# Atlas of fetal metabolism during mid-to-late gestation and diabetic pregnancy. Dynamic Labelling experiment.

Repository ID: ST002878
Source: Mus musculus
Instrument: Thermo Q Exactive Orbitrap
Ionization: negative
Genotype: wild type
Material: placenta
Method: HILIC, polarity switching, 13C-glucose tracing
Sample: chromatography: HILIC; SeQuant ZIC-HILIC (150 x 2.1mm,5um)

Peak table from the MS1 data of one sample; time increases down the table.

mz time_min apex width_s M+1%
152.0451 5.23 1.1e4 13 -
242.0773 5.28 1.8e5 26 10
371.9730 5.28 1.8e5 20 -
293.9962 5.28 1.4e5 23 -
251.0026 5.28 6.5e4 27 -
213.0003 5.28 6.3e4 20 -
113.0342 5.28 5.7e4 26 -
180.0323 5.28 5.5e4 36 -
157.0241 5.28 5.4e4 23 -
246.0562 5.28 4.8e4 20 -
450.9466 5.28 4.7e4 20 -
383.0454 5.28 4.4e4 13 -
359.1235 5.28 2.7e4 23 -
232.9920 5.28 2.6e4 23 -
155.0143 5.28 2.6e4 16 -
125.8987 5.28 2.0e4 16 -
264.0592 5.28 2.0e4 17 -
389.9836 5.28 1.9e4 33 -
250.0060 5.28 1.7e4 16 -
248.0530 5.28 1.7e4 13 -
188.9848 5.28 1.7e4 33 -
449.9498 5.28 1.3e4 13 -
379.9078 5.28 1.2e4 37 -
254.9058 5.28 1.1e4 36 -
292.1658 5.34 7.6e4 29 -
390.9801 5.34 5.7e4 46 -
199.0365 5.34 3.5e4 26 -
138.9861 5.34 2.5e4 109 -
328.9239 5.34 2.3e4 49 -
199.9528 5.34 1.9e4 56 -
122.9743 5.39 9.7e4 71 -
108.0188 5.39 7.1e4 20 -
265.0433 5.39 7.0e4 23 -
293.1135 5.39 6.9e4 39 -
152.0218 5.39 6.5e4 20 -
455.0829 5.39 5.1e4 36 -
437.0726 5.39 3.5e4 30 -
166.0603 5.39 3.2e4 92 -
127.0386 5.39 2.8e4 40 -
340.0684 5.39 2.1e4 13 -
362.1124 5.39 1.8e4 26 -
219.0763 5.39 1.6e4 26 -
202.1185 5.39 1.5e4 23 -
250.0358 5.39 1.3e4 40 -
146.9860 5.39 1.3e4 27 -
194.0810 5.39 1.1e4 61 -
173.0554 5.45 1.8e5 20 9
171.0649 5.45 1.7e5 36 9
150.0407 5.45 1.5e5 20 -
127.0750 5.45 9.9e4 43 -
81.0444 5.45 9.3e4 20 -
298.9125 5.45 6.1e4 46 20
225.0982 5.45 6.0e4 20 -
197.9566 5.45 4.5e4 59 -
181.0354 5.45 3.8e4 20 -
233.0767 5.45 3.0e4 23 -
255.1089 5.45 2.6e4 30 -
440.8708 5.45 2.6e4 46 -
364.0825 5.45 2.4e4 14 -
172.0227 5.45 2.2e4 17 -
454.0865 5.45 2.0e4 20 -
183.0398 5.45 2.0e4 17 -
140.9767 5.45 1.9e4 40 -
297.9163 5.45 1.9e4 40 -
313.0033 5.45 1.7e4 43 -
410.0406 5.45 1.7e4 40 -
277.9304 5.45 1.6e4 46 -
387.9964 5.45 1.3e4 33 -
140.0339 5.45 1.2e4 20 -
249.0541 5.45 1.2e4 36 -
258.9201 5.51 2.1e5 56 -
336.8973 5.51 1.1e5 49 23
125.0342 5.51 7.3e4 23 -
215.0461 5.51 6.9e4 49 -
257.9238 5.51 6.4e4 56 -
443.1226 5.51 6.2e4 30 -
140.9849 5.51 5.2e4 59 -
338.1080 5.51 5.1e4 27 -
249.0065 5.51 4.8e4 14 -
358.8792 5.51 4.6e4 43 28
355.0966 5.51 4.2e4 40 -
259.9198 5.51 4.0e4 52 -
194.9386 5.51 3.9e4 49 -
122.9661 5.51 3.5e4 43 -
143.0448 5.51 3.4e4 27 -
320.8944 5.51 3.3e4 43 -
225.0540 5.51 3.3e4 33 -
392.0302 5.51 3.2e4 46 -
335.9010 5.51 3.1e4 49 -
174.9764 5.51 3.0e4 14 -
161.0077 5.51 3.0e4 43 -
396.8637 5.51 2.3e4 43 -
171.0397 5.51 2.3e4 27 -
491.9890 5.51 2.3e4 36 -
260.9172 5.51 2.3e4 49 -
279.9058 5.51 2.0e4 40 -
380.8610 5.51 1.9e4 30 -
290.0285 5.51 1.9e4 33 -
174.0757 5.51 1.6e4 23 -
139.0321 5.51 1.6e4 13 -
103.9975 5.51 1.5e4 90 -
156.9537 5.51 1.3e4 23 -
439.8741 5.51 1.2e4 33 -
120.9951 5.51 1.2e4 36 -
357.8829 5.51 1.1e4 27 -
217.0707 5.51 1.0e4 20 -
301.9306 5.51 8.6e3 33 -
206.0456 5.56 1.1e5 49 19
116.0659 5.56 9.2e4 17 -
128.0702 5.56 9.2e4 23 -
280.9020 5.56 7.1e4 46 -
215.0548 5.56 5.3e4 46 -
194.0671 5.56 4.7e4 27 -
279.0977 5.56 4.6e4 33 -
470.0071 5.56 4.0e4 46 -
136.9900 5.56 3.1e4 46 -
148.0615 5.56 2.8e4 13 -
174.9533 5.56 2.8e4 53 -
152.0008 5.56 2.5e4 27 -
380.9043 5.56 2.4e4 46 -
165.0755 5.56 2.4e4 17 -
312.0102 5.56 2.0e4 33 -
188.9381 5.56 2.0e4 40 -
204.9120 5.56 1.9e4 36 -
343.0621 5.56 1.6e4 23 -
228.9308 5.56 1.6e4 30 -
228.0867 5.56 1.4e4 13 -
305.2145 5.56 1.2e4 27 -
298.0224 5.56 1.2e4 20 -
307.1652 5.56 1.1e4 20 -
189.0028 5.62 1.7e5 40 -
258.1814 5.62 8.3e4 23 -
187.0963 5.62 8.0e4 43 -
377.1407 5.62 6.3e4 49 -
286.1877 5.62 4.6e4 23 -
322.0955 5.62 3.9e4 26 -
254.0145 5.62 2.7e4 30 -
134.9717 5.62 2.6e4 37 -
350.0840 5.62 2.4e4 36 -
174.1122 5.62 1.8e4 20 -
272.0179 5.62 1.6e4 33 -
366.0337 5.62 1.3e4 30 -
281.9017 5.62 1.3e4 33 -
194.9046 5.67 6.2e4 36 -
108.0280 5.67 5.4e4 16 -
214.1073 5.67 4.8e4 36 -
208.9918 5.67 4.6e4 16 -
286.9694 5.67 3.8e4 16 -
325.1428 5.67 3.3e4 13 -
177.0391 5.67 3.1e4 26 -
292.8906 5.67 2.5e4 58 -
237.0427 5.67 2.3e4 20 -
392.1664 5.67 2.1e4 23 -
209.0894 5.67 2.0e4 30 -
311.1678 5.67 1.9e4 90 -
253.0922 5.67 1.7e4 16 -
221.0591 5.67 1.5e4 20 -
125.0957 5.67 1.4e4 59 -
272.8823 5.67 1.4e4 23 -
185.0444 5.67 1.3e4 16 -
149.0440 5.73 1.2e5 23 -
433.1923 5.73 1.1e5 36 17
128.0087 5.73 8.4e4 13 -
276.9307 5.73 8.1e4 56 -
302.0541 5.73 6.9e4 16 -
304.0655 5.73 5.6e4 16 -
114.0500 5.73 3.4e4 13 -
125.8988 5.73 2.3e4 36 -
290.0444 5.73 1.9e4 13 -
228.0980 5.73 1.3e4 16 -
254.0329 5.78 1.3e5 20 -
376.1170 5.78 1.0e5 30 15
265.0728 5.78 4.0e4 16 -
336.0318 5.78 3.4e4 26 -
406.9009 5.78 2.8e4 43 -
493.1707 5.78 2.2e4 13 -
224.0118 5.78 1.8e4 13 -
172.9912 5.78 1.6e4 46 -
196.0273 5.84 2.0e5 29 -
212.0222 5.84 1.8e5 13 -
226.0379 5.84 1.5e5 20 -
208.9334 5.84 1.1e5 16 -
232.9236 5.84 1.1e5 53 -
246.0562 5.84 1.0e5 16 -
333.0111 5.84 9.7e4 16 -
255.0338 5.84 6.2e4 20 -
351.0726 5.84 6.0e4 16 -
369.1087 5.84 5.8e4 13 -
242.0400 5.84 5.4e4 13 -
210.9305 5.84 4.8e4 16 -
227.1025 5.84 4.4e4 88 -
342.1328 5.84 3.2e4 16 -
211.0826 5.84 3.1e4 29 -
222.0430 5.84 2.7e4 13 -
332.0147 5.84 2.6e4 13 -
237.0233 5.84 2.5e4 13 -
115.0517 5.84 2.5e4 20 -
302.1347 5.84 2.3e4 32 -
446.0958 5.84 1.8e4 25 -
138.0545 5.84 1.7e4 112 -
206.0658 5.84 1.4e4 16 -
131.0448 5.89 2.0e5 19 -
256.0584 5.89 1.6e5 19 -
270.0645 5.89 1.6e5 19 -
166.0166 5.89 1.2e5 23 -
238.0241 5.89 1.1e5 16 -
311.1144 5.89 9.0e4 16 -
399.0949 5.89 8.8e4 13 -
196.0638 5.89 5.5e4 20 -
124.0059 5.89 5.3e4 42 -
258.0555 5.89 5.2e4 19 -
218.0214 5.89 4.8e4 16 -
248.0531 5.89 4.1e4 16 -
455.0958 5.89 3.4e4 23 -
216.0868 5.89 2.9e4 35 -
107.0488 5.89 2.8e4 86 -
278.0875 5.89 2.5e4 29 -
114.0580 5.89 2.2e4 23 -
114.0600 5.89 1.8e4 16 -
163.0386 5.94 1.5e5 16 -
304.0792 5.94 1.4e5 13 -
239.0025 5.94 1.4e5 16 -
784.1476 5.94 1.3e5 22 37
363.1524 5.94 9.8e4 13 -
246.1086 5.94 9.4e4 25 -
119.0488 5.94 7.8e4 16 -
171.0761 5.94 7.5e4 35 -
401.1550 5.94 7.1e4 13 -
391.5700 5.94 5.7e4 19 -
277.0855 5.94 5.6e4 28 -
339.1911 5.94 5.2e4 13 -
215.1025 5.94 5.1e4 25 -
290.0672 5.94 5.0e4 19 -
220.0815 5.94 4.6e4 25 -
354.0819 5.94 3.9e4 16 -
306.0754 5.94 3.3e4 79 -
327.0557 5.94 3.2e4 13 -
171.1125 5.94 2.9e4 19 -
172.0964 5.94 2.9e4 31 -
443.1881 5.94 2.8e4 13 -
256.1183 5.94 1.8e4 19 -
134.0598 5.94 1.6e4 13 -
258.0738 5.94 1.4e4 22 -
502.2752 6.00 1.6e5 13 28
663.3799 6.00 1.5e5 13 -
245.1132 6.00 1.4e5 52 -
217.1181 6.00 4.0e4 16 -
283.0675 6.00 2.9e4 16 -
96.9834 6.00 2.1e4 121 -
181.0617 6.00 2.1e4 25 -
162.0394 6.00 1.5e4 39 -
148.0318 6.00 1.2e4 58 -
145.0604 6.05 1.3e5 51 -
181.0468 6.05 1.1e5 24 -
137.0351 6.05 8.3e4 15 -
132.0287 6.05 7.5e4 22 -
144.0651 6.05 6.6e4 25 -
97.0256 6.05 4.3e4 24 -
378.1029 6.05 3.3e4 21 -
183.0261 6.05 2.7e4 18 -
174.0757 6.05 2.5e4 18 -
242.1136 6.05 2.2e4 19 -
649.3673 6.05 2.1e4 15 -
205.0708 6.05 1.9e4 15 -
223.0577 6.05 1.5e4 21 -
234.0608 6.05 1.5e4 16 -
194.0811 6.05 1.2e4 25 -
159.0760 6.10 1.9e5 18 -
141.0654 6.10 1.5e5 15 -
241.0931 6.10 1.3e5 24 -
327.1583 6.10 1.2e5 27 -
185.0053 6.10 6.4e4 27 -
312.1111 6.10 4.3e4 21 -
201.0867 6.10 4.1e4 21 -
343.1131 6.10 4.0e4 12 -
132.0651 6.10 3.8e4 18 -
137.0569 6.10 3.7e4 21 -
256.0850 6.10 3.2e4 24 -
175.0600 6.10 2.5e4 37 -
190.0708 6.10 2.0e4 33 -
330.2024 6.10 1.8e4 12 -
130.0131 6.10 1.6e4 18 -
705.4115 6.15 2.0e5 18 35
283.0289 6.15 1.9e5 15 -
124.9865 6.15 1.3e5 33 -
141.0154 6.15 1.3e5 27 -
745.4425 6.15 1.0e5 18 38
582.3585 6.15 9.9e4 21 33
866.5150 6.15 8.0e4 18 42
118.0495 6.15 7.4e4 18 -
864.5369 6.15 6.8e4 18 43
349.1603 6.15 6.6e4 12 -
243.0610 6.15 6.2e4 21 -
101.0263 6.15 6.0e4 24 -
282.0326 6.15 4.9e4 12 -
528.3118 6.15 4.7e4 15 -
290.0873 6.15 4.6e4 25 -
160.0600 6.15 4.2e4 18 -
906.5462 6.15 2.6e4 12 -
586.0938 6.15 2.6e4 22 -
125.8990 6.15 2.4e4 47 -
258.1337 6.15 2.4e4 18 -
122.0709 6.15 2.3e4 37 -
386.1418 6.15 2.3e4 15 -
211.0383 6.15 2.2e4 14 -
341.1458 6.15 2.2e4 18 -
365.1917 6.15 2.2e4 12 -
689.4169 6.15 2.2e4 15 -
241.0109 6.15 1.9e4 12 -
526.2957 6.15 1.7e4 12 -
168.0803 6.15 1.6e4 21 -
108.0202 6.15 1.4e4 18 -
184.1078 6.15 1.4e4 12 -
96.9915 6.15 1.3e4 17 -
203.1025 6.20 1.5e5 24 -
204.0865 6.20 1.2e5 24 -
703.4323 6.20 1.1e5 18 35
202.0821 6.20 1.1e5 28 -
344.1007 6.20 9.3e4 12 -
260.1494 6.20 8.9e4 21 -
383.2020 6.20 8.4e4 21 -
367.1037 6.20 6.9e4 15 -
421.2540 6.20 6.3e4 21 -
743.4635 6.20 5.8e4 18 32
166.0331 6.20 4.7e4 12 -
242.0208 6.20 4.7e4 12 -
240.0221 6.20 4.5e4 31 -
254.9324 6.20 4.1e4 12 -
347.1087 6.20 4.0e4 12 -
540.3480 6.20 3.7e4 18 -
381.2228 6.20 3.6e4 18 -
244.1179 6.20 3.5e4 27 -
272.9430 6.20 3.0e4 14 -
253.0918 6.20 3.0e4 17 -
299.0624 6.20 2.4e4 12 -
252.0651 6.20 2.4e4 23 -
904.5681 6.20 2.3e4 12 -
282.1198 6.20 2.3e4 27 -
701.4532 6.20 2.1e4 15 -
159.0397 6.20 1.5e4 12 -
220.1179 6.25 1.9e5 24 9
130.0495 6.25 1.7e5 24 -
128.0702 6.25 1.7e5 26 -
206.1021 6.25 1.4e5 24 -
348.0857 6.25 8.1e4 30 -
131.0811 6.25 7.2e4 17 -
101.0193 6.25 6.5e4 14 -
101.0185 6.25 3.3e4 24 -
244.1291 6.25 2.5e4 12 -
102.0307 6.25 2.3e4 18 -
526.3326 6.25 1.5e4 12 -
679.3863 6.29 1.0e5 12 -
516.3036 6.29 9.9e4 12 -
520.2794 6.29 7.6e4 12 -
326.0879 6.29 4.3e4 14 -
201.1232 6.29 3.1e4 17 -
246.1167 6.29 1.7e4 36 -
357.1786 6.34 1.3e5 11 -
322.0816 6.34 1.2e5 14 -
135.0435 6.34 9.7e4 90 -
191.0548 6.34 9.4e4 21 -
328.1251 6.34 5.6e4 11 -
293.0681 6.34 5.2e4 15 -
329.0981 6.34 5.1e4 12 -
197.0210 6.34 3.3e4 11 -
142.0859 6.34 2.9e4 26 -
199.1327 6.34 2.0e4 126 -
185.1168 6.34 2.0e4 14 -
239.0586 6.34 1.5e4 124 -
194.0941 6.39 2.0e5 12 -
230.0708 6.39 1.8e5 12 -
324.0975 6.39 1.5e5 12 -
331.1139 6.39 1.0e5 9 -
272.0534 6.39 8.8e4 15 -
196.0910 6.39 7.5e4 12 -
383.1129 6.39 6.4e4 15 -
327.0556 6.39 5.3e4 12 -
362.1015 6.39 3.6e4 15 -
192.9874 6.39 3.6e4 12 -
353.0885 6.39 3.0e4 21 -
270.9451 6.39 2.6e4 24 -
190.0345 6.44 2.0e5 22 -
112.9865 6.44 2.0e5 22 -
142.0495 6.44 1.4e5 18 -
359.0468 6.44 1.3e5 12 -
161.0554 6.44 1.2e5 12 -
132.8664 6.44 1.2e5 21 -
232.0927 6.44 1.2e5 19 -
413.0702 6.44 1.1e5 12 -
98.9654 6.44 1.1e5 12 -
238.0061 6.44 9.6e4 12 -
114.0182 6.44 9.5e4 15 -
316.9798 6.44 9.2e4 15 -
88.0026 6.44 8.1e4 44 -
173.0808 6.44 7.7e4 18 -
307.0662 6.44 7.7e4 15 -
134.8636 6.44 7.4e4 21 -
244.1654 6.44 6.0e4 15 -
268.1043 6.44 5.5e4 18 -
131.0448 6.44 5.5e4 15 -
